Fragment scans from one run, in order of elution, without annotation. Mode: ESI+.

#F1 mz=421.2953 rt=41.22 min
421.293/999,419.353/824,153.054/461,352.261/294,418.266/269,141.054/253,159.121/228,384.391/224,154.059/220,171.146/220,206.120/220,103.867/216,133.095/216,200.103/216,235.125/212,165.052/204,165.092/200,408.250/200

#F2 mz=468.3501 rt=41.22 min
466.312/999,407.229/749,174.086/682,202.122/672,466.380/649,465.367/549,465.322/466,217.145/433,279.236/377,186.235/355,369.276/316,163.147/294,123.120/289,400.326/289,419.275/283,204.189/278,364.211/278,189.153/272

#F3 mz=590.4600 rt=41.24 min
590.452/999,576.436/511,577.451/444,574.369/315,575.419/288,296.123/257,587.425/257,588.495/251,588.378/237,280.104/227,548.421/227,307.272/203,308.128/203,518.381/196,587.915/193,119.042/190,433.357/186,187.148/173

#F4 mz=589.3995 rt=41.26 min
589.399/999,576.433/860,587.414/615,587.397/388,308.126/365,577.438/342,586.422/292,587.462/292,587.525/280,572.260/227,309.135/215,362.222/215,189.054/207,378.198/204,572.514/204,505.370/200,236.126/196,339.219/196

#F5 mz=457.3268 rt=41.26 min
120.966/999,455.350/973,234.144/947,255.780/868,280.104/829,282.141/776,381.212/763,315.281/723,349.261/723,218.156/710,204.072/697,187.039/684,409.686/684,242.125/671,442.307/671,308.113/657,189.063/644,166.099/631

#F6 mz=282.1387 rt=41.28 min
252.125/999,222.113/772,264.128/612,282.134/604,229.125/497,215.105/481,223.125/347,231.118/277,243.118/277,241.122/229,208.107/198,237.129/198,201.089/183,235.100/181,214.113/169,210.112/160,226.100/137,220.106/121

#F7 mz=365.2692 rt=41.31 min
365.265/999,363.285/189,123.081/143,307.139/126,305.243/123,362.335/113,363.318/111,209.076/106,226.018/98,342.946/96,273.257/93,363.197/93,79.929/88,333.312/88,362.706/88,157.877/83,363.361/83,241.030/81

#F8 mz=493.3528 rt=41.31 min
493.355/999,254.157/537,149.137/487,248.086/429,282.130/429,317.272/429,421.370/413,283.123/405,451.345/405,451.383/405,490.784/405,480.386/396,169.123/388,283.163/388,155.008/380,389.345/380,490.297/380,490.409/371

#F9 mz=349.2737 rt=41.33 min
349.273/999,347.266/180,248.151/170,136.085/116,179.161/116,264.281/110,347.180/110,346.276/105,307.275/103,295.033/95,273.257/92,343.318/90,347.235/85,245.035/77,265.043/15

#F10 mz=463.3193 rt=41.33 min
463.325/999,461.326/516,190.122/192,445.360/179,365.265/177,461.258/152,313.328/148,237.040/132,429.291/132,380.229/125,191.146/123,252.127/123,187.039/121,365.160/121,203.133/116,299.237/114,349.194/114,377.181/114

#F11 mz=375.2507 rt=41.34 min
143.090/999,213.144/980,361.215/980,71.926/905,170.198/886,156.140/848,371.660/848,149.040/830,350.276/773,122.055/754,305.170/754,373.288/754,125.092/735,326.712/735,332.137/716,355.217/698,277.255/641,355.344/641

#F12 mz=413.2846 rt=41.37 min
191.111/999,411.350/977,411.278/709,137.133/602,145.105/591,282.143/569,182.101/559,397.312/559,107.084/548,119.083/548,381.320/548,207.203/537,171.126/526,301.142/526,129.068/516,177.169/516,229.075/505,189.019/494

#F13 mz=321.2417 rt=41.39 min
321.239/999,292.262/669,287.221/481,319.236/270,264.270/243,208.169/238,106.008/234,80.052/225,218.146/220,94.063/215,257.858/215,294.215/211,98.956/202,116.052/202,293.251/202,250.214/183,255.018/183,148.054/179

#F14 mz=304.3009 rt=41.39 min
304.297/999,123.081/245,91.065/232,173.101/199,213.240/195,192.115/187,256.261/158,149.130/145,245.217/141,240.263/108,176.886/100,212.232/62

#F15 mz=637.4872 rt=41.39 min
637.482/999,635.418/410,634.410/395,618.500/391,495.445/306,323.140/302,633.510/287,525.997/271,170.103/260,634.478/228,217.152/221,634.105/217,269.126/213,144.115/209,635.489/209,307.134/201,630.061/201,513.364/197

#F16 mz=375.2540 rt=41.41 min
375.253/999,373.266/327,119.095/243,141.083/243,322.216/225,373.226/221,309.281/217,120.080/212,157.109/208,193.162/203,347.318/203,230.128/190,147.126/186,195.120/186,170.884/181,229.124/181,354.342/177,283.238/172

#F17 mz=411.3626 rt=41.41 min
184.071/999,103.057/982,397.270/947,212.104/930,149.134/913,356.254/913,207.757/809,273.032/792,298.274/792,147.117/775,283.145/775,411.360/775,409.176/758,409.349/758,145.012/741,171.116/723,396.366/723,281.174/706

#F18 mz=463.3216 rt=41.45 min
463.315/999,217.145/276,340.192/229,461.337/221,420.314/210,461.404/188,401.345/158,187.034/156,445.369/150,309.192/134,365.270/134,103.054/131,448.214/126,156.934/120,187.113/120,239.148/117,268.173/117,413.158/117

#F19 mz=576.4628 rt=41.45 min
576.463/999,573.247/470,574.239/265,574.404/167,445.391/159,535.274/157,564.306/147,334.234/119,486.187/119,215.140/113,263.231/105,573.389/105,428.285/102,574.480/102,202.122/100,535.308/100,278.174/98,446.404/96

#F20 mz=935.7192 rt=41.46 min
479.350/999,480.352/473,935.715/223,481.343/153,593.531/86,482.373/85,435.354/78,591.469/77,931.018/73,345.259/70,419.662/69,188.066/67,284.302/66,417.027/63,902.631/63,377.181/62,484.356/62,524.428/62

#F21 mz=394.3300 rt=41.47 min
394.332/999,322.150/618,273.218/577,253.138/566,392.243/556,333.029/484,299.160/463,255.173/453,392.317/443,136.029/433,337.314/422,123.123/412,200.151/412,280.180/412,308.270/412,325.227/412,346.272/402,149.015/391

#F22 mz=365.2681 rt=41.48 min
365.263/999,363.306/628,287.028/273,347.346/268,263.234/252,327.299/247,158.094/242,109.064/232,281.227/232,350.340/227,202.176/206,219.075/201,201.053/196,107.069/190,149.127/190,168.147/190,208.074/190,334.290/185

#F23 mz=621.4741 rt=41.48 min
621.466/999,337.233/622,307.229/354,619.362/311,538.261/280,619.421/268,619.497/260,465.231/257,618.472/245,550.294/222,369.261/206,561.377/202,565.234/202,257.226/198,279.170/198,451.206/198,619.919/198,225.218/190

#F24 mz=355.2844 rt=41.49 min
353.262/999,353.342/766,117.977/649,313.281/649,121.101/623,221.252/571,225.165/571,299.201/571,264.238/545,46.051/532,226.126/532,335.309/532,289.097/519,313.350/519,339.337/519,109.095/506,162.931/493,320.326/493

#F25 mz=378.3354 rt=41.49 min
376.255/999,236.126/915,317.255/830,376.331/774,355.180/732,219.016/647,346.243/647,376.309/647,334.279/605,262.222/521,345.304/521,375.255/507,339.080/492,348.300/464,376.213/464,139.019/450,159.124/450,224.878/422

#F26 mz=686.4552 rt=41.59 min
686.454/999,684.499/169,684.042/140,683.393/128,405.249/123,684.557/104,621.470/102,676.956/101,683.482/96,503.492/94,449.281/91,617.519/88,628.376/86,683.519/86,684.420/86,191.064/83,325.206/83,571.534/81

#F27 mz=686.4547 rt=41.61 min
686.449/999,684.454/189,683.530/178,683.983/143,617.521/126,621.471/117,218.125/105,155.185/103,151.113/101,218.157/101,135.925/97,505.285/95,495.332/93,97.999/92,333.207/92,666.479/92,668.789/92,675.925/92

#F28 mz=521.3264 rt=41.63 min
479.346/999,518.358/958,519.368/729,142.023/624,518.392/472,381.371/437,519.315/396,258.186/382,480.347/368,378.178/361,394.352/354,416.722/347,431.285/319,519.405/319,351.155/312,481.333/312,503.356/312,175.141/305

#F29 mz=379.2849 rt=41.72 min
379.283/999,377.266/190,377.307/111,261.154/53,173.098/46,195.086/45,209.036/45,100.077/42,234.150/41,333.174/40,239.027/38,290.268/38,203.785/37,243.233/37,179.140/35,187.943/33,253.192/33,332.297/33

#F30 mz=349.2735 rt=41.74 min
349.272/999,347.262/527,107.086/150,179.146/128,347.314/123,181.073/119,306.326/119,177.126/112,138.094/107,273.133/107,319.242/107,334.319/107,166.014/97,332.729/90,138.953/85,257.964/85,347.181/78,313.301/74

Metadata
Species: Mus musculus
Instrument: maXis
Material: feces
Dataset: Autism MIA mouse model 20140808
